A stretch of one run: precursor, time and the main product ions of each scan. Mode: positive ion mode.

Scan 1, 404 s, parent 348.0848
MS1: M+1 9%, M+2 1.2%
97.032 <7%>
136.068 <100%>

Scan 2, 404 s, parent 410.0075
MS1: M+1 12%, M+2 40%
97.030 <3%>
136.066 <100%>
225.997 <3%>
410.011 <2%>

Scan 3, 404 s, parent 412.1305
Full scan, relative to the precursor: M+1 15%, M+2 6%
86.098 <7%>
104.109 <100%>
125.004 <2%>
130.052 <5%>
142.038 <5%>
152.073 <2%>
162.028 <2%>
170.035 <3%>
179.054 <2%>
181.032 <2%>
184.080 <24%>
216.091 <16%>
227.998 <8%>
234.103 <13%>
240.106 <5%>
245.066 <3%>
258.118 <10%>
291.082 <4%>
296.011 <2%>
320.083 <4%>
371.063 <2%>
394.124 <5%>
410.016 <2%>
412.128 <5%>

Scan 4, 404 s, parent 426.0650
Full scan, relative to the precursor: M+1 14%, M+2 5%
97.032 <9%>
136.066 <100%>

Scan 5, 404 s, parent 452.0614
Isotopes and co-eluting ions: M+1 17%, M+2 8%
97.029 <4%>
126.059 <3%>
136.064 <100%>
186.084 <3%>
204.091 <3%>
249.117 <4%>
298.988 <4%>
354.080 <4%>
392.037 <3%>

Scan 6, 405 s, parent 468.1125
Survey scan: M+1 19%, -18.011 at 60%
97.035 <3%>
120.969 <3%>
136.066 <100%>
158.049 <12%>
235.005 <6%>
250.099 <4%>
348.086 <26%>
370.070 <20%>
386.030 <4%>
408.018 <3%>

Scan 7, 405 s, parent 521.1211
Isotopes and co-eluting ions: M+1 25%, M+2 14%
74.007 <7%>
76.022 <7%>
136.069 <26%>
140.017 <11%>
156.020 <7%>
158.030 <11%>
168.016 <11%>
170.035 <11%>
177.038 <19%>
184.017 <11%>
193.071 <15%>
197.045 <15%>
202.032 <15%>
211.084 <7%>
215.058 <7%>
226.007 <7%>
227.071 <15%>
232.007 <7%>
243.059 <49%>
245.068 <80%>
259.047 <15%>
277.056 <100%>
318.067 <19%>
343.062 <19%>
348.084 <15%>
400.080 <15%>
418.086 <20%>
446.086 <15%>

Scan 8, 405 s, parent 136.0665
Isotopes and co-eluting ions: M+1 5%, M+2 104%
55.031 <2%>
65.015 <3%>
67.033 <13%>
80.049 <2%>
82.045 <2%>
91.059 <2%>
92.029 <20%>
94.043 <13%>
109.063 <3%>
119.040 <100%>
136.068 <37%>

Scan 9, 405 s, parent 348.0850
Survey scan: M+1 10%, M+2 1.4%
97.032 <7%>
136.068 <100%>

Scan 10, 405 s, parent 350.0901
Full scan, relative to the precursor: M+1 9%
97.030 <5%>
136.066 <100%>
137.069 <5%>

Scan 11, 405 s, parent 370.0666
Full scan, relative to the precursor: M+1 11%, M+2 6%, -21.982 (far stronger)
65.984 <2%>
76.041 <2%>
97.033 <18%>
98.031 <2%>
99.040 <2%>
119.014 <46%>
120.969 <69%>
121.162 <2%>
136.068 <83%>
136.819 <2%>
137.061 <12%>
137.920 <2%>
138.068 <12%>
147.089 <2%>
158.049 <100%>
174.089 <5%>
175.991 <5%>
199.950 <2%>
211.125 <2%>
216.995 <2%>
223.952 <2%>
234.996 <10%>
238.005 <5%>
250.101 <25%>
266.992 <5%>
272.091 <7%>
294.994 <5%>
370.065 <7%>

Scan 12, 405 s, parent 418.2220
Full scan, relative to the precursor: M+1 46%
57.061 <7%>
70.067 <15%>
94.126 <7%>
102.058 <15%>
112.090 <15%>
113.050 <7%>
116.049 <7%>
119.015 <15%>
120.966 <15%>
130.022 <7%>
136.066 <7%>
157.074 <7%>
158.056 <7%>
175.125 <22%>
190.116 <7%>
193.984 <7%>
196.058 <7%>
197.112 <15%>
206.065 <7%>
215.122 <7%>
220.122 <7%>
226.083 <7%>
229.068 <7%>
250.101 <15%>
254.140 <15%>
272.145 <22%>
401.203 <15%>
418.219 <100%>

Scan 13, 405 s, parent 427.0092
97.030 <14%>
98.034 <5%>
136.063 <100%>
136.933 <2%>
137.069 <68%>
184.070 <2%>
198.983 <2%>
200.939 <11%>
216.999 <2%>
227.076 <2%>
232.962 <2%>
249.057 <13%>
271.994 <16%>
296.967 <2%>
329.030 <8%>
347.038 <13%>
386.041 <14%>
418.250 <2%>

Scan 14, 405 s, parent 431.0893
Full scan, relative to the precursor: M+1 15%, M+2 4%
81.036 <13%>
112.052 <100%>
129.107 <12%>
130.107 <4%>
136.018 <15%>
137.069 <2%>
186.131 <10%>
187.130 <5%>
194.105 <3%>
204.048 <27%>
298.167 <3%>
308.074 <2%>
371.058 <2%>

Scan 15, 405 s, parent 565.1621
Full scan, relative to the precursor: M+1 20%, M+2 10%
112.055 <2%>
130.052 <3%>
177.038 <15%>
179.056 <3%>
209.063 <5%>
211.029 <14%>
226.094 <6%>
231.053 <18%>
235.033 <7%>
243.050 <4%>
258.062 <26%>
260.082 <24%>
265.044 <3%>
286.045 <10%>
290.031 <4%>
333.078 <13%>
361.082 <33%>
399.083 <2%>
436.113 <100%>
490.127 <75%>
502.112 <2%>
548.145 <2%>
565.157 <31%>

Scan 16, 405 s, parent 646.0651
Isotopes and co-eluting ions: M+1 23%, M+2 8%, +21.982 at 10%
200.937 <2%>
204.093 <2%>
216.914 <2%>
249.059 <2%>
296.969 <3%>
312.928 <8%>
314.984 <2%>
329.020 <3%>
330.950 <5%>
345.007 <2%>
347.041 <2%>
384.003 <2%>
399.982 <2%>
419.999 <3%>
427.010 <66%>
442.984 <100%>
460.987 <6%>
517.137 <2%>
534.029 <7%>
548.085 <2%>
646.058 <16%>

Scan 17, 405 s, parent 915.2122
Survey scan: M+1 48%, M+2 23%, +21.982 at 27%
179.060 <3%>
204.097 <3%>
308.101 <100%>
442.984 <9%>
511.188 <3%>
646.058 <3%>
712.139 <4%>
915.221 <2%>

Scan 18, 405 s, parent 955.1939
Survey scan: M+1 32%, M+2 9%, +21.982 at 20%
348.084 <100%>
551.166 <3%>
752.101 <5%>

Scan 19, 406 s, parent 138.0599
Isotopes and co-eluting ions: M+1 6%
41.040 <28%>
42.037 <17%>
43.020 <5%>
53.042 <2%>
54.037 <2%>
55.018 <3%>
65.040 <2%>
67.041 <8%>
68.053 <23%>
69.034 <26%>
78.033 <12%>
80.051 <2%>
82.067 <6%>
96.049 <100%>
97.036 <2%>
108.048 <2%>
110.066 <3%>
138.060 <2%>

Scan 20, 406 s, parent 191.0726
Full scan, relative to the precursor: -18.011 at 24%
41.039 <2%>
43.019 <14%>
46.030 <7%>
57.036 <2%>
68.052 <2%>
69.031 <2%>
70.028 <16%>
70.991 <2%>
74.025 <100%>
76.040 <4%>
78.035 <4%>
78.985 <2%>
82.031 <2%>
84.048 <2%>
85.040 <4%>
88.043 <68%>
93.004 <4%>
96.047 <11%>
99.013 <2%>
112.029 <2%>
116.034 <14%>
118.065 <4%>
124.944 <2%>
127.055 <2%>
134.052 <16%>
142.963 <7%>
148.118 <4%>
172.970 <7%>

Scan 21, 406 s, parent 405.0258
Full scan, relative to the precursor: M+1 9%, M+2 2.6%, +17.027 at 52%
97.030 <100%>
113.038 <4%>

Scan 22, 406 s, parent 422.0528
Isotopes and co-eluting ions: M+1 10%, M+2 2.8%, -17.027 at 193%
97.030 <100%>
113.036 <2%>
227.073 <2%>

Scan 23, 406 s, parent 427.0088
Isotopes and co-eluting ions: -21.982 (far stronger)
97.030 <100%>
98.034 <3%>
113.039 <3%>
119.015 <3%>
120.970 <5%>
136.068 <29%>
136.933 <3%>
137.064 <45%>
174.987 <3%>
176.999 <3%>
184.065 <3%>
200.937 <28%>
209.065 <5%>
216.995 <3%>
227.069 <8%>
232.956 <5%>
249.053 <11%>
253.992 <3%>
271.992 <8%>
296.957 <5%>
314.974 <3%>
329.025 <6%>
347.028 <16%>
386.041 <5%>
427.007 <5%>

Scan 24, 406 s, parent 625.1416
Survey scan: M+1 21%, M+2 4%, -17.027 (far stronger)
97.030 <6%>
138.058 <9%>
168.071 <8%>
186.083 <19%>
204.095 <100%>
405.026 <8%>

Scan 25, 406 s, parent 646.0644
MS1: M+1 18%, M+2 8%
312.927 <7%>
345.007 <2%>
399.957 <3%>
419.991 <3%>
427.007 <50%>
442.978 <100%>
460.975 <3%>
534.013 <5%>
646.058 <16%>

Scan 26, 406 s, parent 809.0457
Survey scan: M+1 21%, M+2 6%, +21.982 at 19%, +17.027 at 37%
97.030 <37%>
227.078 <3%>
274.983 <15%>
292.992 <10%>
307.046 <7%>
405.026 <100%>
442.975 <8%>
485.000 <22%>
501.055 <4%>
711.060 <3%>
809.040 <22%>

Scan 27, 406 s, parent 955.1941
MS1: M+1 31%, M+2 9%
348.086 <100%>
551.182 <2%>
752.101 <3%>

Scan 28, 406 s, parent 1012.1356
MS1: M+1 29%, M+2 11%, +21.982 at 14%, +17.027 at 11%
138.060 <2%>
168.069 <3%>
186.082 <5%>
204.095 <100%>
348.084 <26%>
405.020 <6%>
608.114 <26%>
809.044 <87%>

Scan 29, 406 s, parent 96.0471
41.041 <100%>
42.036 <25%>
43.002 <21%>
43.906 <21%>
44.017 <50%>
46.041 <21%>
50.048 <21%>
51.027 <25%>
52.999 <21%>
56.018 <21%>
56.902 <21%>
57.012 <21%>
59.999 <21%>
66.038 <25%>
67.044 <50%>
68.053 <50%>
69.037 <50%>
73.889 <21%>
74.041 <21%>
75.935 <21%>
77.042 <21%>
78.039 <25%>
84.875 <21%>
86.911 <21%>
87.028 <21%>
87.948 <21%>
91.946 <25%>
96.049 <75%>

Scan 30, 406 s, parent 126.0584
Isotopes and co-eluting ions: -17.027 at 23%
41.039 <15%>
41.948 <13%>
43.023 <15%>
44.017 <13%>
45.011 <13%>
50.016 <13%>
51.026 <15%>
53.036 <45%>
54.038 <13%>
55.019 <13%>
56.049 <30%>
56.983 <13%>
58.978 <13%>
59.981 <13%>
67.043 <13%>
68.052 <30%>
69.034 <30%>
70.067 <30%>
71.007 <13%>
78.038 <15%>
78.913 <13%>
80.051 <15%>
81.048 <15%>
84.046 <30%>
96.046 <100%>
97.054 <15%>
98.062 <15%>
121.034 <15%>

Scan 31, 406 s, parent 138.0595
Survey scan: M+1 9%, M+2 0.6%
41.040 <22%>
42.035 <10%>
43.019 <6%>
54.037 <3%>
67.044 <5%>
68.052 <17%>
69.036 <13%>
78.035 <7%>
82.067 <7%>
96.046 <100%>

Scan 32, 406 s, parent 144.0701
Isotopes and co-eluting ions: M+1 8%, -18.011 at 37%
41.039 <9%>
42.034 <9%>
43.021 <18%>
44.050 <13%>
45.037 <9%>
53.039 <22%>
54.035 <9%>
55.018 <79%>
56.054 <9%>
57.033 <9%>
58.978 <9%>
67.042 <9%>
68.054 <22%>
69.032 <44%>
70.030 <22%>
72.047 <18%>
73.031 <9%>
78.035 <9%>
80.052 <13%>
81.036 <44%>
82.032 <9%>
83.015 <13%>
96.046 <100%>
97.032 <13%>
98.028 <13%>
99.049 <22%>
109.035 <13%>
144.067 <13%>

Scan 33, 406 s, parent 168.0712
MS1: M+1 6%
41.040 <3%>
43.018 <9%>
53.039 <3%>
68.053 <3%>
69.034 <9%>
70.066 <3%>
81.034 <3%>
96.046 <100%>
97.030 <3%>
98.064 <3%>
138.058 <12%>

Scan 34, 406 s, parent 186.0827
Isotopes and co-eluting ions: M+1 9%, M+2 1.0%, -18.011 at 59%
41.039 <4%>
43.018 <12%>
53.041 <6%>
55.019 <6%>
56.050 <9%>
60.046 <7%>
61.029 <3%>
68.050 <7%>
69.035 <28%>
70.067 <12%>
71.053 <4%>
72.048 <5%>
80.052 <11%>
81.036 <19%>
82.066 <5%>
83.012 <6%>
84.046 <30%>
96.047 <100%>
97.030 <27%>
98.063 <31%>
99.045 <7%>
108.048 <7%>
109.032 <18%>
114.056 <4%>
126.059 <36%>
127.042 <3%>
138.060 <82%>
144.070 <29%>

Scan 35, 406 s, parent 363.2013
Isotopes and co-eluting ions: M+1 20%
56.050 <8%>
60.046 <79%>
68.054 <8%>
69.036 <12%>
84.081 <63%>
96.046 <49%>
97.029 <12%>
98.059 <16%>
101.109 <35%>
102.058 <16%>
109.034 <12%>
126.059 <34%>
129.105 <100%>
130.092 <48%>
138.060 <51%>
144.069 <16%>
147.118 <87%>
153.069 <12%>
171.114 <12%>
199.078 <20%>
216.141 <47%>
217.119 <12%>
234.154 <62%>
268.139 <16%>
309.170 <12%>
327.180 <12%>
345.198 <16%>
363.200 <43%>

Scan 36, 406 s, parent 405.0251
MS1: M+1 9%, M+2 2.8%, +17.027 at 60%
69.034 <3%>
97.030 <100%>
113.038 <3%>

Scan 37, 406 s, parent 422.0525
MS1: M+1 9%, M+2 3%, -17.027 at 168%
97.030 <100%>
113.036 <3%>
227.073 <2%>

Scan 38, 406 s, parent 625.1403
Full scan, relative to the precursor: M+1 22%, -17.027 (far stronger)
97.032 <11%>
138.058 <9%>
168.071 <8%>
186.082 <18%>
204.095 <100%>
405.023 <11%>

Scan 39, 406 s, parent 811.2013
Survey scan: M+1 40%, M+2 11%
97.030 <6%>
138.058 <12%>
144.069 <2%>
168.069 <9%>
186.082 <14%>
204.097 <100%>
405.026 <10%>
407.181 <4%>

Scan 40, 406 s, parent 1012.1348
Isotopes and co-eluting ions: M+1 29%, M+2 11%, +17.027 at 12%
138.057 <2%>
168.072 <3%>
186.080 <4%>
204.095 <100%>
405.023 <5%>
484.994 <3%>
608.117 <22%>
809.044 <80%>
1012.130 <2%>

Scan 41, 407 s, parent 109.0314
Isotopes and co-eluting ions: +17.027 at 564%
42.948 <43%>
44.917 <43%>
45.049 <43%>
51.023 <43%>
53.040 <100%>
58.961 <43%>
62.932 <50%>
71.917 <43%>
73.003 <50%>
78.877 <43%>
79.038 <43%>
81.042 <50%>
91.009 <43%>
92.058 <43%>
93.885 <43%>
100.030 <43%>

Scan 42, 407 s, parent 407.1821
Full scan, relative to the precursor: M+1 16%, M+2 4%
60.044 <2%>
84.046 <13%>
96.047 <8%>
97.032 <3%>
98.065 <7%>
126.057 <63%>
127.042 <3%>
138.058 <100%>
144.067 <19%>
168.071 <30%>
186.082 <31%>
204.093 <39%>

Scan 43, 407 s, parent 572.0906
70.066 <3%>
80.049 <3%>
84.050 <3%>
96.047 <7%>
97.030 <34%>
98.063 <7%>
99.036 <3%>
126.057 <38%>
138.060 <100%>
144.069 <17%>
152.974 <3%>
168.071 <69%>
186.085 <19%>
204.091 <27%>
221.837 <3%>
269.831 <3%>
274.981 <7%>
280.831 <3%>
307.044 <3%>
332.076 <3%>
333.160 <3%>
335.180 <3%>
336.109 <3%>
337.166 <3%>
392.268 <3%>
402.394 <3%>
494.230 <3%>
534.234 <3%>

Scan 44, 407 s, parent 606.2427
42.032 <33%>
97.029 <67%>
138.058 <67%>
155.864 <33%>
168.076 <33%>
196.162 <33%>
202.052 <33%>
204.093 <100%>
205.090 <33%>
293.721 <33%>
380.385 <29%>
382.839 <29%>
388.361 <29%>
390.130 <29%>
403.176 <33%>
430.502 <29%>
431.211 <29%>
433.157 <29%>
436.700 <29%>
436.865 <29%>
437.884 <29%>
442.390 <29%>
446.891 <29%>
448.208 <29%>
449.915 <29%>
450.735 <29%>
453.424 <29%>
524.836 <33%>

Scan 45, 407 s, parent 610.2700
84.046 <2%>
97.030 <5%>
126.059 <6%>
138.058 <20%>
139.064 <4%>
140.067 <4%>
144.067 <5%>
168.072 <21%>
169.076 <7%>
170.073 <6%>
186.082 <29%>
187.084 <8%>
188.088 <8%>
204.095 <100%>
205.096 <27%>
206.097 <30%>
407.176 <2%>

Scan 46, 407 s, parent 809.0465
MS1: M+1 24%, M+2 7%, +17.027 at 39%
97.030 <35%>
138.060 <3%>
186.080 <3%>
188.086 <3%>
204.093 <11%>
205.096 <3%>
206.101 <3%>
227.078 <3%>
274.985 <9%>
292.987 <6%>
307.046 <9%>
325.066 <2%>
405.023 <100%>
484.985 <18%>
501.036 <4%>
711.052 <3%>
809.040 <20%>

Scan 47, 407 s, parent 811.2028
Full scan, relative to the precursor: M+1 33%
97.032 <3%>
138.058 <4%>
144.069 <4%>
168.069 <6%>
186.082 <10%>
204.093 <100%>
405.029 <9%>
407.187 <7%>

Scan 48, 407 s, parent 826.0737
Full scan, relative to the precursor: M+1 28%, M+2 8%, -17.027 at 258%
97.032 <9%>
204.095 <5%>
274.976 <3%>
292.992 <3%>
307.044 <3%>
405.026 <83%>
485.000 <23%>
501.042 <4%>
711.064 <4%>
809.048 <100%>

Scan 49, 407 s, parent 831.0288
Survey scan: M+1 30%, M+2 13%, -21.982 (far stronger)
97.032 <2%>
274.978 <2%>
307.049 <2%>
405.026 <16%>
427.013 <100%>
484.978 <4%>
506.964 <2%>
809.036 <17%>
831.017 <25%>

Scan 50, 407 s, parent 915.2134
179.056 <3%>
204.095 <5%>
308.101 <100%>
427.007 <11%>
511.191 <5%>
712.106 <5%>
831.013 <3%>

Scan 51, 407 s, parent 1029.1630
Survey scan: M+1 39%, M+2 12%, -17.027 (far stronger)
186.082 <2%>
204.095 <48%>
308.106 <6%>
405.026 <4%>
608.117 <34%>
809.052 <100%>
1012.134 <16%>

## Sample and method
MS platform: ABI Sciex 6600 TripleTOF
Preparation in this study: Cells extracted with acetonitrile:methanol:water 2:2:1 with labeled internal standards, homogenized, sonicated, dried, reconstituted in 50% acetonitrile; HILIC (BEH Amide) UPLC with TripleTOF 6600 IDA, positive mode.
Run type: pooled QC
Sample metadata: material: Breast cancer cells; sample source: MCF-7 cell; treatment: quality control
Project: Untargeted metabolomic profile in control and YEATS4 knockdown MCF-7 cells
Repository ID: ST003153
